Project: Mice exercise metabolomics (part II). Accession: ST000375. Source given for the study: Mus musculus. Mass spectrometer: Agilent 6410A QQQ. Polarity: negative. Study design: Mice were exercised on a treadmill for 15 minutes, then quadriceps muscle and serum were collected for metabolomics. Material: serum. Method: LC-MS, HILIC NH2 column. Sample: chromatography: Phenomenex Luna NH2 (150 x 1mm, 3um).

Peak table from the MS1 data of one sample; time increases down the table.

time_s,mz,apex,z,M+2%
1119,822.015,1.6e3,-,-
1119,272.960,1.5e3,-,-
1119,978.058,1.2e3,-,-
1119,1105.125,7.6e2,-,-
1120,426.023,1.4e3,-,-
1120,1040.051,1.3e3,1,-
1120,846.046,1.1e3,-,-
1120,540.053,7.9e2,-,-
1121,972.063,1.4e3,-,-
1121,663.986,1.2e3,1,-
1121,424.102,9.7e2,-,-
1121,705.988,9.6e2,-,-
1121,426.088,8.6e2,-,-
1121,824.009,7.7e2,-,-
1122,484.968,2.2e3,-,-
1122,750.056,1.0e3,-,-
1122,285.102,8.5e2,-,-
1122,761.045,8.4e2,1,-
1122,1135.587,8.4e2,-,-
1122,540.059,8.4e2,-,-
1122,290.972,8.2e2,-,-
1123,248.976,2.7e3,-,-
1124,411.079,1.8e3,-,-
1124,828.022,7.3e2,-,-
1125,196.040,1.6e3,-,-
1125,952.026,1.3e3,-,-
1125,397.057,1.3e3,-,-
1125,199.045,1.2e3,-,-
1125,398.995,1.1e3,-,-
1125,276.026,7.9e2,-,-
1125,129.093,7.9e2,-,-
1126,300.019,2.5e3,-,-
1126,431.114,1.8e3,-,-
1126,179.033,1.2e3,-,-
1126,379.991,1.1e3,-,-
1126,143.110,9.8e2,-,-
1128,479.069,1.3e3,-,-
1128,380.990,9.6e2,-,-
1129,384.005,2.0e3,-,-
1129,222.942,1.5e3,-,-
1130,578.954,2.2e3,-,-
1130,304.924,1.9e3,-,-
1130,284.919,1.7e3,-,-
1130,232.930,1.6e3,-,-
1130,462.979,1.4e3,-,-
1130,173.960,1.1e3,-,-
1130,314.959,1.1e3,-,-
1130,408.933,1.0e3,-,-
1130,600.931,7.4e2,-,-
1131,461.011,2.5e3,-,-
1131,448.030,1.8e3,-,-
1131,454.892,1.1e3,-,-
1131,522.893,7.1e2,-,-
1132,365.939,2.1e3,-,-
1132,287.963,1.7e3,-,-
1132,283.266,1.7e3,-,-
1132,362.049,1.6e3,-,-
1132,293.015,1.4e3,-,-
1132,348.925,9.4e2,-,-
1132,229.014,9.2e2,-,-
1132,443.916,7.4e2,-,-
1133,196.976,2.7e3,-,-
1133,78.961,2.1e3,-,-
1133,249.028,1.1e3,-,-
1133,133.013,1.1e3,-,-
1133,285.099,7.8e2,-,-
1134,373.974,2.2e3,-,-
1134,249.033,8.5e2,-,-
1136,310.933,1.9e3,-,-
1136,450.947,1.4e3,-,-
1136,257.818,7.5e2,-,-
1136,478.885,7.3e2,-,-
1137,198.957,1.0e3,-,-
1137,322.931,8.5e2,-,-
1138,234.919,2.4e3,-,-
1138,242.945,1.9e3,-,-
1138,436.929,9.5e2,-,-
1138,415.000,8.2e2,-,-
1138,490.912,7.8e2,-,-
1139,341.943,2.3e3,-,-
1139,342.945,1.8e3,-,-
1139,496.895,9.2e2,-,-
1139,235.184,7.5e2,-,-
1139,354.982,7.3e2,-,-
1140,440.873,7.4e2,-,-
1141,248.973,2.4e3,-,-
1141,374.976,1.3e3,-,-
1141,489.279,1.2e3,-,-
1141,257.926,9.4e2,-,-
1141,449.291,7.5e2,-,-
1142,173.961,1.2e3,-,-
1142,242.951,9.5e2,-,-
1144,197.810,2.7e3,-,-
1144,330.921,1.5e3,-,-
1144,257.822,1.2e3,-,-
1144,337.901,8.1e2,-,-
1144,477.268,7.4e2,-,-
1145,136.942,1.7e3,-,-
1145,160.844,1.4e3,-,-
1145,287.913,1.3e3,-,-
